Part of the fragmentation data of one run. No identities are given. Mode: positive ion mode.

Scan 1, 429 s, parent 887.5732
591.2591	999
609.2688	521
592.2618	327
610.2736	206
887.5757	190
608.2606	131
531.2369	113
559.2313	95
869.5590	79
549.2484	66
593.2627	63
870.5621	53
607.2533	41
611.2800	40
548.2375	37
871.5662	32
532.2404	28
560.2331	23

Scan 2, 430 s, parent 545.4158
191.0851	999
545.4150	130
192.0893	79
319.2145	49
542.5679	33
267.1067	29
543.4301	25
223.1145	22

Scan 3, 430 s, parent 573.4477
573.4467	999
319.2143	584
320.2159	132
293.1531	28
571.4400	25
321.2260	22
570.5950	12

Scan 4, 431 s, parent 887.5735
591.2607	999
609.2709	478
592.2630	355
887.5762	234
610.2753	197
608.2597	172
531.2358	106
559.2330	98
869.5638	95
593.2655	87
549.2491	81
607.2567	70
870.5657	50
532.2457	50
885.5605	43
611.2797	43
560.2404	42
548.2372	33

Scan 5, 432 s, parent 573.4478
573.4479	999
319.2134	646
320.2175	153
321.2209	33

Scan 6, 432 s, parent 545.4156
191.0848	999
192.0888	122
545.4153	115
267.1064	38
223.1136	29

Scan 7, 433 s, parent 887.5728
591.2600	999
609.2706	552
592.2642	390
887.5717	239
610.2719	204
869.5593	139
531.2365	128
608.2610	123
593.2680	94
870.5667	85
559.2328	83
549.2486	75
548.2403	62
532.2376	43
611.2730	39
632.3884	39
560.2340	38
607.2571	38

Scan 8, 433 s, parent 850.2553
355.0609	999
299.0492	395
359.0204	389
356.0623	374
371.0938	350
284.9977	219
429.0817	215
223.0474	200
357.0591	178
372.0944	140
445.1115	118
360.0179	112
430.0833	110
297.0703	106
281.0377	88
431.0854	83
373.0855	79
307.2866	76

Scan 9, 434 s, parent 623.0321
623.0317	999
540.0041	907
477.9858	349
558.0148	303
393.9637	207
475.9893	206
455.9823	174
413.9712	141
331.9436	120
415.9663	110
541.0056	87
351.9496	72
289.9312	66
269.9232	57
457.9769	53
353.9471	46
287.9360	43
329.9489	41

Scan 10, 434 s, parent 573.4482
573.4476	999
319.2138	599
320.2168	144
570.5948	13
293.1524	13

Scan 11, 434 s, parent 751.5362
751.5347	999
495.2879	117
497.3068	87
749.5215	46
496.2924	37
748.6326	26
311.2436	22
498.3134	21
313.2623	19
749.6240	18
151.0532	9
748.5146	8
203.0323	8
237.2039	7
240.2249	7
243.0743	6
499.3051	6
97.0345	5

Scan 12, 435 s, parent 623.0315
623.0317	999
540.0042	877
477.9851	357
558.0150	312
393.9635	214
475.9900	211
455.9832	188
413.9703	137
415.9678	125
331.9438	120
541.0062	91
351.9516	84
289.9314	76
457.9783	59
353.9465	46
373.9565	44
290.9156	43
287.9344	41

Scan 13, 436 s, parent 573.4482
573.4477	999
319.2135	629
320.2172	133
571.5063	39
570.5963	30
571.4451	14
291.1757	14

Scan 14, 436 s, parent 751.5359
751.5350	999
495.2906	141
497.3057	92
496.2928	41
498.3120	31
311.2488	24
748.6276	18
749.5203	16
749.6304	15
313.2654	13
127.0125	10
473.3070	7
475.3235	7
499.3154	6
239.2217	6
105.0406	6
314.2654	5
96.9980	5

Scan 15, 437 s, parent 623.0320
623.0312	999
540.0040	939
477.9842	380
558.0154	325
393.9635	234
475.9900	217
455.9832	202
413.9699	152
415.9656	128
331.9445	113
541.0067	92
351.9508	88
457.9785	68
289.9312	67
269.9238	48
353.9467	42
395.9613	38
333.9393	38

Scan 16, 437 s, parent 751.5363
751.5353	999
495.2898	130
497.3067	85
496.2953	44
498.3117	25
311.2486	20
748.6267	14
313.2596	11
749.6232	10
749.5167	8
109.0738	7
314.2685	6
473.3061	6
499.3147	6
312.2511	5
237.2023	5
84.9991	5
243.0701	5

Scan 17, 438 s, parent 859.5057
859.5027	999
605.2758	665
606.2781	279
531.2328	265
559.2317	211
515.2427	59
560.2323	59
532.2467	54
607.2795	43
609.2740	39
856.2180	34
857.1869	32
533.2433	32
802.5582	28
801.5735	27
503.2338	27
623.2791	26
513.2277	24

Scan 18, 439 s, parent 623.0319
623.0316	999
540.0041	860
477.9851	336
558.0146	299
475.9892	216
393.9632	214
455.9825	183
415.9668	132
413.9703	112
331.9437	101
541.0049	88
351.9504	71
457.9784	59
289.9308	51
287.9351	49
269.9244	47
291.9262	38

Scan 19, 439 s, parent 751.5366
751.5359	999
495.2903	150
497.3053	95
496.2920	38
311.2464	24
498.3061	23
313.2625	18
748.6251	15
314.2674	13
749.6273	10
237.2047	9
473.3083	8
145.0255	7
749.5063	7
185.0230	7
312.2500	7
127.0148	6
475.3205	6

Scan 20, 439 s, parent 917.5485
591.2603	999
751.5356	786
609.2693	557
752.5406	400
917.5486	360
592.2636	329
610.2735	212
608.2622	170
899.5327	121
753.5441	110
607.2555	104
593.2685	95
549.2479	84
900.5426	82
518.2292	69
531.2326	61
495.2915	60
885.5228	60

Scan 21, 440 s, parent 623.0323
623.0327	999
540.0039	922
477.9849	352
558.0146	306
393.9636	222
475.9901	216
455.9828	180
415.9663	143
413.9716	133
331.9437	105
541.0076	102
351.9507	75
289.9299	64
457.9782	57
290.9150	46
395.9610	44
478.9838	42
374.2579	41

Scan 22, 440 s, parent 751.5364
751.5360	999
495.2894	138
497.3058	111
496.2943	37
498.3092	28
311.2466	21
748.6183	20
749.6318	15
313.2591	11
749.5113	9
749.5505	8
475.3259	7
145.0275	7
185.0231	7
312.2494	6
149.1076	6
203.0353	6
551.4924	6

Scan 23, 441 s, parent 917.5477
591.2584	999
751.5380	803
609.2701	561
752.5385	372
917.5486	348
592.2639	337
610.2694	219
608.2581	156
607.2538	119
899.5392	97
531.2377	81
593.2656	80
885.5297	80
611.2775	80
900.5393	80
495.2871	64
549.2465	64
519.2330	62

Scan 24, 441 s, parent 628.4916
374.2586	999
375.2611	254
116.0435	135
628.4899	124
376.2657	37
355.0599	28
98.0304	27
625.0369	20

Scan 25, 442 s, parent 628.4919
374.2588	999
375.2612	245
116.0438	148
628.4910	95
98.0303	61
376.2648	40
355.0616	23
352.2764	22

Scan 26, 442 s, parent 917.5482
591.2578	999
751.5359	897
609.2708	760
592.2635	390
917.5459	388
610.2732	339
752.5388	307
608.2632	287
607.2568	138
899.5392	128
518.2263	97
520.2464	94
559.2329	89
549.2504	81
536.2354	80
867.5190	77
883.5353	75
885.5227	75

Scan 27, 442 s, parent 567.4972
313.2628	999
311.2467	833
314.2654	203
312.2497	164
549.4840	163
95.0546	159
135.0919	115
219.1912	107
109.0733	99
239.2229	90
83.0548	89
257.2331	89
237.2035	86
550.4860	81
97.0704	75
121.0734	72
315.2719	59
93.0404	51

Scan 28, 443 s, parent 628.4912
374.2584	999
375.2612	258
116.0438	166
628.4913	91
98.0308	47
355.0625	46
356.0610	29
376.2650	28
299.0535	21

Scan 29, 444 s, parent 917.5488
751.5377	999
609.2713	797
591.2597	560
917.5495	495
752.5396	472
610.2757	322
592.2665	260
608.2612	174
885.5147	118
593.2618	115
607.2602	102
886.5309	89
518.2267	72
536.2327	72
753.5472	70
899.5233	66
549.2452	59
623.2495	58

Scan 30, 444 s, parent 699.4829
699.4840	999
613.4455	222
614.4442	100
697.5703	73
237.0613	66
355.0598	36
527.4020	34
697.3530	31
615.4435	30
311.2803	28
697.4886	26
696.4841	26
239.0673	25
696.3605	24
374.2493	21
375.2717	19

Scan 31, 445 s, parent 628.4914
374.2581	999
375.2627	230
116.0430	192
628.4943	94
355.0617	78
376.2643	65
223.0472	48
625.0313	41
299.0500	36
625.4362	34
284.9971	33
356.0602	31
237.0607	30
626.4478	29
98.0307	27
225.0263	24
625.2770	24
138.0256	21

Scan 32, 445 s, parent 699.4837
699.4838	999
613.4437	295
614.4495	143
697.5795	77
237.0655	54
311.2806	50
527.4062	46
696.4617	44
696.5350	43
615.4554	38
238.0660	36
661.4914	32
660.4932	32
359.0177	27
225.0293	26
697.7371	26
662.5099	24
355.0577	24

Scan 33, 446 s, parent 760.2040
355.0613	999
223.0460	747
299.0509	699
356.0620	393
371.0935	393
284.9963	292
225.0267	278
429.0844	270
357.0604	267
359.0189	222
281.0367	202
300.0516	194
224.0486	155
297.0724	147
372.0951	141
301.0467	137
373.0761	93
360.0195	80

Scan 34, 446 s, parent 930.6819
930.6809	999
417.2661	437
635.3795	409
602.3796	264
603.3858	209
531.3400	201
206.1345	173
618.3778	150
418.2735	145
544.3682	134
604.3835	130
636.3745	126
560.3293	92
333.2426	87
650.4042	84
547.3253	74
352.1500	72
912.6630	69

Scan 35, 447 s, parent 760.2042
355.0609	999
223.0466	793
299.0500	782
371.0936	409
356.0618	371
284.9970	301
225.0274	282
359.0194	266
300.0527	257
429.0822	246
281.0396	219
357.0586	214
297.0696	172
430.0829	117
224.0455	109
372.0953	109
373.0880	108
360.0154	101

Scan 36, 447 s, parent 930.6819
930.6799	999
417.2666	477
635.3741	378
603.3839	282
544.3716	254
618.3748	160
602.3759	152
620.3938	150
636.3815	134
531.3400	118
290.1589	115
206.1330	103
632.3909	98
650.3840	96
604.3943	77
928.6662	76
418.2665	75
547.3201	73

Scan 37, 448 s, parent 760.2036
355.0610	999
299.0496	785
223.0474	691
371.0929	354
356.0612	318
284.9968	267
225.0277	265
359.0190	254
429.0816	246
357.0577	215
281.0379	190
300.0525	188
297.0710	156
301.0489	131
372.0949	121
360.0207	118
224.0470	114
373.0880	77

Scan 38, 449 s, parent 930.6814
930.6813	999
635.3760	557
417.2668	405
603.3831	253
602.3799	241
531.3411	219
620.3831	196
928.6678	185
650.3633	177
544.3742	161
618.3708	159
290.1606	140
632.3860	134
650.4056	132
206.1328	128
604.3750	125
418.2705	120
636.3723	106

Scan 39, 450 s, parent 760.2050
355.0616	999
299.0495	633
223.0473	563
356.0629	405
371.0920	382
284.9971	251
357.0588	210
225.0270	196
281.0387	188
300.0518	167
359.0185	165
224.0480	144
429.0825	136
297.0699	121
372.0948	112
373.0856	89
266.9866	83
360.0203	80

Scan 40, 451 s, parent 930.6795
930.6837	999
635.3742	311
603.3854	281
417.2679	258
531.3412	206
618.3739	190
602.3842	189
544.3726	185
604.3835	153
290.1591	143
620.3867	128
636.3765	123
650.3719	118
418.2634	108
352.1607	102
928.6538	101
912.6619	87
546.3516	81

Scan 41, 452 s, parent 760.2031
355.0608	999
299.0500	746
223.0465	620
356.0602	313
371.0936	289
357.0589	261
281.0371	249
284.9975	244
359.0206	243
429.0833	222
225.0300	209
297.0713	159
224.0481	154
300.0504	143
372.0918	108
430.0824	99
373.0864	93
301.0442	78

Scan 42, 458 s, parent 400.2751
400.2756	999
398.2840	112

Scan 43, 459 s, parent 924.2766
355.0600	999
371.0919	521
356.0630	344
359.0198	313
429.0846	266
299.0510	245
357.0595	198
223.0473	190
445.1165	185
372.0897	159
284.9975	118
430.0827	116
360.0199	115
224.1470	102
341.0110	88
297.0697	87
361.0182	87
373.0894	86

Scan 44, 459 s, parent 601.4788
601.4784	999
599.4656	364
319.2139	233
347.2498	209
599.5409	134
320.2174	83
348.2466	57
193.1026	50
598.4533	46
355.2538	45
237.0905	43
321.1552	36
275.1944	32

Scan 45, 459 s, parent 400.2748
400.2763	999
123.0161	51
398.2773	50

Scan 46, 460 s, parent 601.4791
601.4788	999
599.4673	448
319.2136	390
347.2518	174
599.5369	149
348.2520	82
320.2202	61
321.2164	47
599.4092	42
599.2988	38
598.4951	35

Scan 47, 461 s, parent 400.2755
400.2751	999
123.0157	53

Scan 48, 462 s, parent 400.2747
400.2767	999
123.0161	54

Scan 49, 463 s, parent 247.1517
124.0604	999
148.0624	285
165.0910	125
125.0635	86
107.0308	81
83.0280	53
189.0922	31
149.0777	24

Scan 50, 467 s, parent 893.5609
539.2386	999
540.2433	466
893.5618	290
615.2584	255
593.2653	182
610.2728	140
592.2570	121
611.2774	119
616.2614	84
609.2746	70
890.5798	63
541.2449	57
594.2705	57
561.2438	47
583.2214	39
891.5866	38
591.2622	38
550.2452	36

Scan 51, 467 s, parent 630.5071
374.2577	999
375.2626	263
116.0427	170
630.5041	110
628.5252	49
627.5928	47
355.0591	39
98.0310	36
356.0651	34
627.4833	32
627.5273	31
376.2701	30
357.0616	30
628.6086	27
299.0493	26
359.0276	26
105.0409	24
239.0771	22

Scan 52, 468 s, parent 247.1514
124.0606	999
148.0632	240
165.0914	112
107.0316	83
125.0643	67
83.0309	41
149.0549	37
189.0925	27

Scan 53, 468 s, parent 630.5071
374.2578	999
375.2627	224
116.0434	167
630.5073	134
355.0612	62
628.6052	50
627.5831	47
628.5268	44
98.0299	41
223.0472	38
299.0473	38
479.2722	33
376.2679	30
138.0280	30
284.9963	27
627.5312	25
117.0470	22
372.0914	22

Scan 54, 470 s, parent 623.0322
623.0314	999
540.0043	900
477.9843	340
558.0161	307
475.9899	223
455.9831	222
393.9646	210
415.9675	133
331.9444	115
541.0038	104
413.9687	104
351.9531	74
289.9310	66
353.9477	63
457.9838	62
329.9489	47
478.9824	46
349.9548	43

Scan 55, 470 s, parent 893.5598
539.2390	999
540.2451	302
893.5616	218
615.2574	195
616.2642	78
541.2454	45
593.2658	40
611.2721	39
610.2673	38
592.2596	32
542.2375	27
889.5843	26
594.2717	24
890.5834	22
583.2302	22
609.2643	20

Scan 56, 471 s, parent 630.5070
374.2585	999
375.2616	243
116.0436	157
355.0593	63
352.1663	52
239.0712	47
628.5341	37
628.5967	34
123.0160	33
359.0258	33
135.0949	30
376.2698	30
121.0728	29
366.1805	29
98.0296	27
224.0422	26
299.0483	26
156.1177	24

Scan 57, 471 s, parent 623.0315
623.0302	999
540.0040	902
477.9842	295
558.0156	244
393.9630	243
455.9814	194
475.9916	153
413.9704	149
415.9647	117
331.9442	109
541.0066	82
553.3201	68
457.9795	66
351.9531	60
291.9261	58
269.9214	48
620.3862	40

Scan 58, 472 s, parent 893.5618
539.2395	999
540.2422	426
893.5576	210
615.2568	185
616.2607	97
541.2471	78
538.2330	29
614.2401	27
583.2291	27
890.5889	27
610.2817	26
611.2768	25
593.2640	25

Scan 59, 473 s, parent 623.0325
540.0034	999
623.0312	956
477.9843	333
558.0131	305
475.9896	222
393.9643	192
455.9824	165
415.9683	121
331.9465	112
541.0047	109
413.9713	109
351.9513	83
289.9314	61
457.9826	60
353.9493	45
395.9578	45
291.9279	44
478.9848	39

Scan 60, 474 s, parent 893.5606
539.2400	999
540.2415	363
893.5596	258
615.2550	187
616.2621	74
541.2469	69
583.2299	36
614.2529	34
610.2737	33
611.2712	30
890.5847	29

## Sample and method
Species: Moorena bouillonii
MS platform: impact HD
Latitude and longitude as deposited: 5.43 S, 150.10 E
Extract: dichloromethane-methanol (2:1)
Shrimp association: shrimp
Material: cyanobacterial biomass
Setting: Papua New Guinea
Data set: Moorena bouillonii extracts
